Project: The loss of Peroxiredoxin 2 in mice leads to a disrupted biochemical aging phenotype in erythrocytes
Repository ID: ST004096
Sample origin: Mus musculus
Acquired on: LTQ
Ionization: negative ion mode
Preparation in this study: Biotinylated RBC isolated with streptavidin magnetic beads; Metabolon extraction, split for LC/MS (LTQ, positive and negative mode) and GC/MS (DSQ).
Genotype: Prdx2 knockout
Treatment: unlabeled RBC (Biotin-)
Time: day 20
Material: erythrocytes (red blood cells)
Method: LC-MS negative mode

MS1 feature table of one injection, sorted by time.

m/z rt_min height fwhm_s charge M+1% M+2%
431.4 5.93 5.2e3 11 - - -
651.7 5.93 4.7e3 11 - - -
714.6 5.93 3.4e3 6 - - -
468.4 5.93 3.3e3 6 - - -
535.1 5.93 3.2e3 5 - - -
471.3 5.93 2.9e3 7 - - -
725.2 5.93 2.1e3 3 - - -
218.2 5.93 1.9e3 4 - - -
793.4 5.93 5.9e3 3 - - -
869.2 5.93 5.1e3 8 - - -
802.8 5.93 3.9e3 8 - - -
221.2 5.93 3.8e3 13 - - -
838.4 5.94 1.3e4 9 - - -
566.0 5.94 7.5e3 5 - - -
776.6 5.94 7.3e3 5 - - -
890.2 5.94 6.3e3 12 1 74 -
315.6 5.94 6.1e3 2 - - -
721.7 5.94 6.1e3 2 - - -
771.6 5.94 5.5e3 7 - - -
504.7 5.94 4.7e3 4 - - -
625.4 5.94 3.7e3 4 - - -
356.3 5.94 3.2e3 4 - - -
442.9 5.94 3.1e3 6 - - -
272.3 5.94 2.9e3 4 - - -
479.5 5.94 2.9e3 4 - - -
583.7 5.94 2.7e3 2 - - -
156.2 5.94 2.6e3 6 - - -
335.4 5.94 2.2e3 6 - - -
460.4 5.95 1.1e4 3 - - -
871.5 5.95 1.0e4 2 - - -
849.3 5.95 5.5e3 16 - - -
208.3 5.95 4.7e3 6 - - -
689.7 5.95 4.4e3 4 - - -
611.8 5.95 4.2e3 8 - - -
521.6 5.95 3.5e3 5 - - -
385.4 5.95 2.7e3 4 - - -
814.4 5.95 2.4e3 4 - - -
306.3 5.95 1.9e3 3 - - -
811.7 5.95 1.9e3 3 - - -
250.3 5.95 1.0e4 9 - - -
707.5 5.95 5.5e3 4 - - -
239.2 5.95 5.3e3 7 - - -
383.5 5.95 3.3e3 9 - - -
292.2 5.95 2.9e3 3 - - -
664.7 5.96 1.2e4 6 - - -
506.0 5.96 1.2e4 3 - - -
650.7 5.96 1.0e4 10 - - -
828.3 5.96 8.9e3 4 1 70 -
792.6 5.96 8.6e3 8 - - -
337.5 5.96 8.3e3 2 - - -
258.9 5.96 7.9e3 4 - - -
879.3 5.96 6.8e3 3 - - -
412.8 5.96 3.6e3 2 - - -
280.3 5.96 3.4e3 3 - - -
758.8 5.96 2.9e3 3 - - -
628.3 5.96 2.6e3 3 - - -
843.5 5.96 2.5e3 3 - - -
434.5 5.96 2.3e3 3 - - -
609.0 5.97 1.3e4 6 - - -
616.6 5.97 8.3e3 4 1 64 -
372.8 5.97 7.9e3 6 - - -
170.2 5.97 5.7e3 3 - - -
733.6 5.97 5.5e3 3 - - -
766.9 5.97 5.5e3 2 - - -
840.4 5.97 5.4e3 3 - - -
625.9 5.97 5.3e3 3 - - -
298.6 5.97 4.7e3 6 - - -
352.4 5.97 4.4e3 5 - - -
365.3 5.97 4.2e3 21 - - -
382.5 5.97 3.2e3 5 - - -
399.3 5.98 7.0e3 2 - - -
794.4 5.98 5.6e3 4 1 52 -
653.8 5.98 5.4e3 7 - - -
188.2 5.98 5.4e3 28 - - -
400.3 5.98 5.3e3 4 - - -
338.7 5.98 4.8e3 4 - - -
462.8 5.98 4.5e3 5 - - -
369.3 5.98 4.3e3 16 - - -
422.3 5.98 4.0e3 5 - - -
864.5 5.98 3.8e3 4 - - -
204.3 5.98 3.3e3 6 - - -
274.3 5.98 3.0e3 3 - - -
810.5 5.98 2.9e3 8 - - -
324.4 5.98 2.8e3 4 - - -
668.6 5.98 2.8e3 11 - - -
142.1 5.98 2.7e3 3 - - -
216.1 5.98 2.6e3 2 - - -
392.4 5.98 7.7e3 5 - - -
679.6 5.98 7.0e3 8 - - -
854.1 5.98 6.4e3 6 1 77 -
268.4 5.98 4.4e3 6 - - -
203.1 5.98 4.1e3 17 - - -
461.6 5.98 4.1e3 3 - - -
724.6 5.98 2.9e3 4 - - -
886.8 5.99 1.1e4 4 - - -
885.7 5.99 1.0e4 6 - - -
564.7 5.99 8.5e3 2 - - -
781.0 5.99 6.9e3 11 - - -
609.7 5.99 6.2e3 4 - - -
538.4 5.99 4.9e3 5 - - -
682.7 5.99 4.3e3 21 - - -
666.8 6.00 1.3e4 2 1 53 -
867.1 6.00 1.2e4 9 1 54 -
694.6 6.00 7.5e3 10 - - -
407.7 6.00 5.7e3 3 - - -
520.6 6.00 5.7e3 10 - - -
693.5 6.00 5.6e3 2 - - -
607.7 6.00 5.4e3 5 - - -
376.0 6.00 5.3e3 6 - - -
692.3 6.00 5.3e3 11 - - -
750.6 6.00 5.3e3 2 1 59 -
370.7 6.00 4.8e3 3 - - -
408.7 6.00 4.6e3 4 - - -
705.4 6.00 4.2e3 3 - - -
224.1 6.00 3.6e3 7 - - -
851.4 6.00 3.0e3 4 - - -
540.4 6.00 1.0e4 3 - - -
464.3 6.00 8.5e3 10 - - -
878.9 6.00 6.8e3 5 - - -
902.9 6.00 6.6e3 6 - - -
473.6 6.00 4.4e3 5 - - -
501.0 6.00 3.5e3 3 - - -
380.5 6.00 2.9e3 3 - - -
494.4 6.00 1.8e3 3 - - -
111.4 6.01 1.0e4 6 - - -
568.8 6.01 1.0e4 3 - - -
808.4 6.01 9.4e3 5 - - -
400.9 6.01 9.0e3 4 - - -
392.8 6.01 8.8e3 3 - - -
640.7 6.01 8.1e3 5 - - -
565.7 6.01 6.1e3 5 - - -
223.2 6.01 6.0e3 9 - - -
262.3 6.01 5.8e3 2 - - -
817.6 6.01 5.5e3 3 - - -
708.2 6.01 4.9e3 7 - - -
501.3 6.01 4.6e3 3 - - -
487.2 6.01 4.2e3 5 - - -
512.4 6.01 3.9e3 4 - - -
782.2 6.01 3.9e3 7 - - -
670.4 6.01 3.6e3 6 - - -
455.1 6.01 3.3e3 2 - - -
493.5 6.01 2.2e3 3 - - -
398.7 6.02 1.1e4 15 - - -
766.2 6.02 1.0e4 11 1 49 -
182.2 6.02 9.3e3 50 - - -
120.2 6.02 6.8e3 11 - - -
652.7 6.02 6.0e3 5 - - -
747.8 6.02 5.8e3 4 - - -
360.4 6.02 4.5e3 5 - - -
710.4 6.02 4.5e3 3 - - -
154.2 6.02 3.9e3 11 - - -
440.4 6.02 3.8e3 7 - - -
496.8 6.02 1.6e3 5 - - -
639.7 6.02 1.1e4 5 - - -
397.4 6.02 9.2e3 4 - - -
279.3 6.02 8.7e3 8 - - -
796.4 6.02 8.6e3 7 1 70 -
681.7 6.02 7.4e3 9 - - -
399.7 6.02 7.1e3 3 - - -
342.7 6.02 5.5e3 6 - - -
413.4 6.02 4.9e3 3 - - -
442.4 6.02 4.3e3 6 - - -
321.5 6.02 3.8e3 4 - - -
503.5 6.02 3.1e3 10 - - -
430.4 6.02 3.0e3 4 - - -
508.6 6.02 2.7e3 3 - - -
633.6 6.02 2.6e3 2 - - -
435.4 6.02 2.6e3 4 - - -
532.2 6.02 2.1e3 2 - - -
637.4 6.03 9.3e3 3 - - -
119.1 6.03 8.9e3 47 - - -
904.6 6.03 6.9e3 3 - - -
738.5 6.03 5.0e3 3 - - -
678.9 6.03 4.9e3 6 - - -
677.8 6.03 4.6e3 13 - - -
696.3 6.03 4.2e3 9 - - -
466.8 6.03 4.2e3 2 - - -
584.0 6.03 4.1e3 8 - - -
587.5 6.03 2.3e3 2 - - -
420.2 6.04 8.5e3 11 - - -
373.6 6.04 7.6e3 4 - - -
692.9 6.04 5.3e3 5 - - -
372.4 6.04 5.2e3 8 - - -
310.6 6.04 4.5e3 3 - - -
208.1 6.04 3.8e3 15 - - -
265.3 6.04 3.7e3 11 - - -
361.4 6.04 3.5e3 20 - - -
461.4 6.04 3.4e3 11 - - -
356.3 6.04 2.7e3 3 - - -
930.9 6.04 2.3e3 3 - - -
505.3 6.05 6.6e3 2 - - -
395.4 6.05 6.5e3 2 - - -
363.3 6.05 5.7e3 5 - - -
507.7 6.05 5.2e3 4 - - -
716.8 6.05 5.0e3 10 - - -
704.5 6.05 3.7e3 7 - - -
443.4 6.05 3.6e3 3 - - -
534.9 6.05 3.2e3 2 - - -
280.3 6.05 1.8e3 2 - - -
464.7 6.05 8.5e3 8 - - -
